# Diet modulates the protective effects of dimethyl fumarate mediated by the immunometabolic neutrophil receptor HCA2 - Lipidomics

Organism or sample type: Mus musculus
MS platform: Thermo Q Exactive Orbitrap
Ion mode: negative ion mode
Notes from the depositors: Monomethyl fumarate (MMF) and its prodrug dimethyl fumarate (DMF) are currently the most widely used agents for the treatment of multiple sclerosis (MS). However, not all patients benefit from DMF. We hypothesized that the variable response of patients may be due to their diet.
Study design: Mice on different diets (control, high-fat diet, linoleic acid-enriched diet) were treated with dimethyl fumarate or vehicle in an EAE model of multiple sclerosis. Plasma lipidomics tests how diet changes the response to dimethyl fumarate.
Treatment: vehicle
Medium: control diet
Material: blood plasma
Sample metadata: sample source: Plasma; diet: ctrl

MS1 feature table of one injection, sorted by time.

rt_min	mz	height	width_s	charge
11.84	1074.587	1.5e5	28	1
11.84	2008.152	1.5e5	20	1
11.84	852.539	1.3e5	13	-
11.84	1560.139	1.2e5	14	-
11.84	2076.138	1.1e5	23	1
11.84	1009.577	9.3e4	26	-
11.84	849.584	8.7e4	17	-
11.84	1650.208	7.8e4	13	1
11.84	1862.145	6.8e4	32	1
11.84	1143.579	6.4e4	28	-
11.90	1128.559	6.9e5	28	1
11.90	834.604	3.9e5	23	1
11.90	1046.496	2.0e5	13	1
11.90	982.555	1.8e5	31	-
11.90	852.575	1.3e5	49	-
11.90	1138.516	1.2e5	26	1
11.90	1118.530	1.0e5	28	-
11.90	1036.612	9.3e4	23	-
11.90	1077.563	8.6e4	31	-
11.90	1206.503	8.1e4	23	-
11.90	1930.128	6.7e4	29	1
11.95	704.562	4.1e5	21	1
11.95	1196.547	4.0e5	31	1
11.95	1264.533	2.4e5	34	1
11.95	878.555	2.0e5	16	1
11.95	906.586	1.8e5	16	1
11.95	1602.206	1.3e5	18	1
11.95	832.570	1.2e5	14	-
11.95	1576.189	1.1e5	19	1
11.95	974.575	1.1e5	16	-
11.95	1014.530	8.5e4	12	-
11.95	1186.519	7.7e4	26	1
11.95	1145.551	7.2e4	28	-
11.95	1042.561	7.0e4	14	-
11.95	1120.529	5.4e4	17	-
11.95	1110.549	5.2e4	17	-
12.00	836.583	2.6e5	17	1
12.00	1332.523	1.3e5	31	1
12.00	908.639	1.2e5	34	1
12.00	900.554	1.1e5	14	1
12.00	840.660	1.1e5	12	-
12.00	968.543	9.3e4	14	-
12.00	1400.510	9.0e4	24	-
12.00	916.647	7.3e4	17	1
12.00	1468.498	6.7e4	17	-
12.00	1171.536	5.8e4	23	-
12.00	1740.191	5.8e4	14	-
12.00	991.575	5.7e4	23	-
12.00	1036.534	5.6e4	11	-
12.00	1346.540	5.6e4	20	-
12.00	1254.504	5.5e4	17	-
12.00	1885.186	4.7e4	11	-
12.00	1817.200	4.7e4	11	-
12.00	1499.903	4.0e4	11	-
12.05	730.578	6.9e5	20	1
12.05	1466.877	6.8e5	17	1
12.05	752.563	3.9e5	14	1
12.05	815.632	1.3e5	14	-
12.05	1535.866	9.0e4	11	-
12.05	1680.226	6.5e4	11	1
12.05	1126.548	4.5e4	17	-
12.05	1750.211	4.0e4	11	-
12.05	956.537	3.4e4	11	-
12.05	1267.506	3.1e4	17	-
12.10	936.598	5.4e5	17	1
12.10	1004.586	3.4e5	17	1
12.10	808.587	2.7e5	17	1
12.10	926.573	2.6e5	20	1
12.10	1072.574	2.3e5	17	1
12.10	994.558	2.1e5	20	1
12.10	859.589	1.8e5	20	1
12.10	1140.565	1.6e5	17	1
12.10	674.515	1.5e5	14	1
12.10	1062.545	1.4e5	20	1
12.10	1208.552	9.0e4	14	1
12.10	786.614	8.9e4	11	-
12.10	1198.518	7.6e4	17	-
12.10	740.608	7.5e4	14	-
12.10	1276.538	7.4e4	14	1
12.10	820.554	6.7e4	11	-
12.10	1238.519	5.7e4	23	-
12.10	822.566	2.8e4	11	-
12.14	1131.536	6.7e4	14	-
12.14	1306.506	4.6e4	17	-
12.14	1006.531	3.9e4	17	-
12.19	792.558	3.7e5	14	1
12.19	889.584	2.3e5	14	1
12.19	772.634	1.2e5	14	-
12.19	818.638	1.0e5	11	-
12.19	730.543	8.1e4	17	-
12.19	836.509	7.1e4	11	-
12.19	588.900	6.8e4	23	-
12.19	895.631	3.8e4	14	-
12.19	1212.538	3.6e4	11	-
12.19	855.659	3.4e4	11	-
12.23	1048.514	5.4e5	15	1
12.23	1116.502	3.6e5	12	1
12.23	836.545	2.8e5	14	1
12.23	1184.489	2.3e5	12	-
12.23	768.521	2.0e5	14	1
12.23	904.535	1.4e5	12	-
12.23	834.523	1.3e5	12	-
12.23	861.543	1.2e5	12	-
12.23	520.912	8.6e4	17	-
12.23	929.531	6.9e4	12	-
12.23	1589.175	5.9e4	22	-
12.23	904.496	5.7e4	11	-
12.23	1239.521	3.9e4	17	-
12.23	885.603	3.7e4	14	-
12.23	602.915	3.2e4	14	-
12.28	956.678	1.3e5	12	-
12.28	854.556	1.3e5	12	-
12.28	903.513	5.1e4	22	-
12.28	934.617	4.7e4	25	-
12.28	756.595	3.8e4	12	-
12.34	726.547	5.4e5	19	1
12.34	866.631	3.8e5	28	1
12.34	738.511	1.9e5	16	-
12.34	794.534	8.7e4	16	-
12.39	886.522	7.8e5	16	1
12.39	814.600	4.7e5	19	1
12.39	834.571	2.5e5	16	1
12.39	1522.902	2.3e5	13	1
12.39	982.694	2.0e5	16	1
12.39	764.528	2.0e5	16	-
12.39	896.477	1.9e5	13	-
12.39	325.185	1.8e5	19	-
12.39	1983.179	1.7e5	13	-
12.39	311.169	1.5e5	16	-
12.39	315.042	1.5e5	38	-
12.39	808.507	1.4e5	13	-
12.39	1481.051	1.4e5	16	1
12.39	1162.754	1.4e5	13	2
12.39	1630.881	1.3e5	16	1
12.39	862.560	1.2e5	16	-
12.39	1578.363	9.6e4	13	-
12.39	1687.867	8.7e4	16	-
12.39	870.552	8.7e4	30	-
12.39	1091.489	7.2e4	16	-
12.39	2345.489	6.9e4	13	-
12.39	1252.196	6.8e4	13	-
12.39	2419.465	6.7e4	13	-
12.39	344.999	6.5e4	55	-
12.39	2266.481	5.9e4	18	1
12.39	902.565	5.2e4	16	-
12.39	300.006	4.9e4	35	-
12.45	1514.885	6.5e5	13	2
12.45	980.585	5.4e5	22	1
12.45	954.510	5.1e5	19	1
12.45	950.614	4.5e5	18	1
12.45	1684.855	4.2e5	19	1
12.45	293.176	3.9e5	19	1
12.45	870.670	3.7e5	13	1
12.45	908.603	3.3e5	22	1
12.45	1582.874	3.2e5	13	2
12.45	780.594	3.1e5	19	1
12.45	2280.492	3.1e5	13	1
12.45	1617.368	3.1e5	13	1
12.45	1022.498	2.7e5	19	1
12.45	824.665	2.4e5	13	1
12.45	822.604	2.4e5	16	1
12.45	1018.603	2.0e5	22	1
12.45	1562.897	2.0e5	16	1
12.45	976.590	2.0e5	22	1
12.45	1915.187	1.9e5	13	1
12.45	835.525	1.8e5	16	-
12.45	2348.484	1.6e5	13	1
12.45	370.225	1.4e5	13	-
12.45	1650.861	1.4e5	13	2
12.45	1949.180	1.4e5	13	-
12.45	339.200	1.3e5	25	-
12.45	1685.356	1.3e5	16	2
12.45	370.476	1.3e5	13	-
12.45	378.154	1.2e5	38	-
12.45	898.922	1.1e5	16	2
12.45	1544.365	1.1e5	13	-
12.45	1551.158	1.1e5	13	-
12.45	1510.875	1.1e5	13	-
12.45	2276.493	1.1e5	13	1
12.45	2018.164	1.1e5	13	-
12.45	2318.506	9.5e4	13	1
12.45	1534.802	8.5e4	16	-
12.45	2416.464	8.5e4	13	1
12.45	1541.850	8.3e4	18	-
12.45	1480.644	8.2e4	13	2
12.45	1482.147	8.0e4	13	-
12.45	1578.862	7.9e4	16	-
12.45	2292.488	7.7e4	16	1
12.45	966.911	7.4e4	16	-
12.45	1719.352	6.6e4	13	-
12.45	1265.235	6.6e4	13	-
12.45	1971.153	6.5e4	18	-
12.45	1591.373	6.4e4	13	-
12.45	1565.865	6.3e4	21	-
12.45	1158.474	6.3e4	16	-
12.45	888.634	6.0e4	13	-
12.45	1538.851	5.7e4	18	1
12.45	1633.850	5.3e4	21	-
12.45	877.588	5.0e4	35	-
12.45	311.202	5.0e4	31	-
12.45	459.328	4.6e4	45	-
12.51	1464.898	4.0e5	16	1
12.51	1048.573	3.5e5	22	1
12.51	780.557	2.9e5	13	-
12.51	1116.560	1.9e5	25	1
12.51	1044.577	1.4e5	22	1
12.51	1752.846	1.4e5	16	1
12.51	1086.590	1.1e5	22	1
12.51	932.915	9.2e4	16	2
12.51	1112.562	7.6e4	22	-
12.51	1038.539	4.4e4	19	-
12.51	885.553	3.5e4	36	-
12.55	1184.549	1.3e5	25	1
12.55	1154.578	9.2e4	25	-
12.55	1252.536	8.6e4	25	-
12.55	1320.525	4.5e4	28	-
12.60	1033.610	2.3e5	15	1
12.60	702.547	2.0e5	29	1
12.60	1502.884	1.2e5	21	-
12.64	897.635	5.9e5	19	1
12.64	769.625	5.5e5	19	1
12.64	1277.813	4.1e5	16	1
12.64	965.622	3.0e5	19	1
12.64	892.646	3.0e5	19	1
12.64	1536.879	1.8e5	16	-
12.64	501.433	1.7e5	12	-
12.64	1101.597	1.4e5	12	-
12.64	1496.884	1.4e5	12	1
12.64	843.629	1.3e5	32	-
12.69	1455.379	7.3e5	13	1
12.69	1489.372	6.0e5	13	-
12.69	906.625	5.8e5	19	1
12.69	564.537	5.3e5	13	-
12.69	1523.366	4.7e5	13	1
12.69	1658.839	3.1e5	13	1
12.69	1557.361	2.8e5	9	1
12.69	1557.859	2.4e5	9	-
12.69	1146.531	1.4e5	13	-
12.69	1604.870	1.2e5	12	-
12.75	942.569	7.6e5	13	1
12.75	871.620	6.5e5	22	1
12.75	908.640	4.7e5	37	1
12.75	1010.555	4.6e5	16	1
12.75	1078.545	3.1e5	16	-
12.75	939.606	2.4e5	13	1
12.75	848.624	1.7e5	35	-
12.75	820.610	1.6e5	13	-
12.75	1007.596	1.4e5	20	-
12.75	2310.463	1.2e5	13	1
12.82	794.533	6.8e5	17	1
12.82	2242.475	2.9e5	16	1
12.82	756.593	2.6e5	22	1
12.82	884.599	2.3e5	13	-
12.82	1438.882	2.3e5	13	1
12.82	1730.172	2.2e5	17	1
12.82	1799.163	1.5e5	13	-
12.82	1584.938	1.4e5	13	-
12.82	1143.747	1.2e5	13	2
12.82	1506.909	9.6e4	13	-
12.82	812.582	9.3e4	30	-
12.87	1540.168	5.5e5	12	1
12.87	1594.198	5.0e5	13	1
12.87	888.535	4.0e5	13	1
12.87	978.540	3.7e5	22	1
12.87	794.572	3.3e5	16	1
12.87	1514.152	3.3e5	13	1
12.87	1046.526	3.3e5	25	1
12.87	1662.185	3.2e5	17	1
12.87	1608.153	3.1e5	12	1
12.87	1486.901	2.4e5	12	-
12.87	756.557	2.3e5	13	-
12.87	1582.138	1.9e5	13	1
12.87	1114.512	1.7e5	28	-
12.87	956.523	1.6e5	16	-
12.87	1604.218	1.6e5	13	1
12.87	1591.238	1.5e5	13	1
12.87	1617.253	1.4e5	15	-
12.87	1678.160	1.4e5	15	1
12.87	1685.242	1.3e5	15	-
12.87	825.585	9.6e4	24	-
12.87	1660.239	9.3e4	16	-
12.87	1634.232	7.7e4	15	-
12.87	1882.128	6.3e4	24	-
12.87	1815.150	6.0e4	21	1
12.91	876.634	5.4e5	22	1
12.91	847.625	4.9e5	19	-
12.91	361.164	4.7e5	61	1
12.91	914.613	3.3e5	25	1
12.91	849.595	2.9e5	22	1
12.91	2407.812	2.6e5	12	1
12.91	1251.791	2.5e5	15	1
12.91	2475.798	2.3e5	15	1
12.91	2543.784	2.1e5	15	1
12.91	958.557	1.8e5	30	1
12.91	773.534	1.6e5	18	-
12.91	1001.591	1.6e5	18	-
12.91	768.557	1.2e5	12	-
12.91	917.586	1.2e5	26	1
12.91	1632.215	1.2e5	12	-
12.91	1746.150	1.2e5	15	1
12.91	962.569	1.1e5	18	-
12.91	1705.190	1.0e5	12	-
12.91	2679.760	9.9e4	12	-
12.91	1132.608	9.0e4	15	-
12.91	1728.228	8.8e4	19	-
12.91	1131.604	7.9e4	18	-
12.91	834.532	7.7e4	15	-
12.91	840.574	7.6e4	26	-
12.91	1019.541	6.7e4	15	-
12.97	1824.174	6.5e5	22	1
12.97	822.582	5.3e5	22	1
12.97	1847.230	4.8e5	15	1
12.97	870.623	4.4e5	21	-
12.97	1666.323	4.2e5	15	1
12.97	836.581	3.8e5	15	1
12.97	2431.865	3.5e5	12	1
12.97	869.676	3.5e5	15	1
12.97	1892.161	3.3e5	25	1
12.97	890.569	3.0e5	25	1
12.97	1915.217	2.9e5	15	1
12.97	2635.824	2.9e5	12	1
12.97	2498.849	2.8e5	12	1
12.97	1734.309	2.7e5	13	1
12.97	2566.835	2.6e5	12	1
12.97	982.600	2.2e5	28	1
12.97	886.599	2.0e5	13	-
12.97	899.688	1.9e5	15	-
12.97	2590.895	1.7e5	10	-
12.97	2703.810	1.7e5	12	1
12.97	937.663	1.7e5	19	1
12.97	845.634	1.6e5	13	-
12.97	846.567	1.5e5	26	-
12.97	944.619	1.4e5	21	1
12.97	1237.816	1.4e5	12	-
12.97	2029.140	1.3e5	21	-
12.97	1770.212	1.3e5	22	1
12.97	2611.766	1.3e5	12	1
12.97	1701.215	1.1e5	19	1
12.97	2455.916	1.1e5	12	-
12.97	985.573	1.1e5	33	1
12.97	1030.556	1.0e5	28	-
12.97	1838.203	1.0e5	15	1
12.97	1773.184	1.0e5	12	1
12.97	1906.181	9.4e4	18	-
12.97	2570.830	8.0e4	12	-
12.97	1862.242	7.1e4	13	-
12.97	1769.204	7.0e4	15	-
12.97	946.586	7.0e4	35	-
12.97	916.569	6.2e4	19	-
12.97	2816.730	5.8e4	15	-
12.97	1199.590	5.6e4	18	-
13.01	788.562	3.4e5	13	-
13.01	1802.299	2.3e5	13	1
13.01	1960.144	2.0e5	25	1
13.01	1983.205	1.8e5	19	1
13.01	1118.574	1.7e5	33	1
13.01	1026.544	1.5e5	30	1
13.01	913.621	1.3e5	19	-
13.01	1871.288	1.3e5	13	-
13.01	1005.654	1.2e5	19	-
13.01	2052.196	1.2e5	16	1
13.01	1012.608	1.1e5	26	1
13.01	981.605	9.8e4	21	-
13.01	1841.174	8.4e4	19	-
13.01	1073.637	7.9e4	15	-
13.01	1069.577	7.3e4	12	-
13.01	914.550	6.9e4	13	-
13.01	1975.175	6.9e4	12	-
13.07	572.433	6.3e5	12	1
13.07	1127.610	4.2e5	24	1
13.07	1050.587	1.7e5	33	1
13.07	1182.501	1.2e5	26	-
13.07	1186.564	1.2e5	35	-
13.07	1053.559	1.1e5	33	1
13.07	1080.598	9.6e4	29	-
13.07	861.672	9.1e4	12	-
13.07	1049.594	8.4e4	19	-
13.07	1098.541	7.9e4	26	-
13.07	1141.627	7.2e4	12	-
13.07	2096.116	6.8e4	21	1
13.07	1117.580	6.3e4	21	-
13.12	1172.546	5.3e5	33	1
13.12	1240.532	3.3e5	30	1
13.12	1195.600	2.7e5	24	1
13.12	1308.520	2.3e5	20	1
13.12	1376.507	1.3e5	23	1
13.12	1263.585	1.2e5	29	1
13.12	1121.545	1.1e5	29	1
13.12	1254.553	1.1e5	17	1
13.12	1331.573	8.8e4	21	-
13.12	1322.540	7.3e4	26	1
13.12	1148.584	6.7e4	23	-
13.12	1216.573	6.6e4	17	-
13.12	1189.532	6.1e4	23	-
13.12	1230.503	5.7e4	23	-
13.17	780.638	5.0e5	11	1
13.17	718.541	2.3e5	14	1
13.17	1211.803	2.0e5	11	1
13.17	1165.797	1.3e5	11	1
13.17	1548.879	1.2e5	14	1
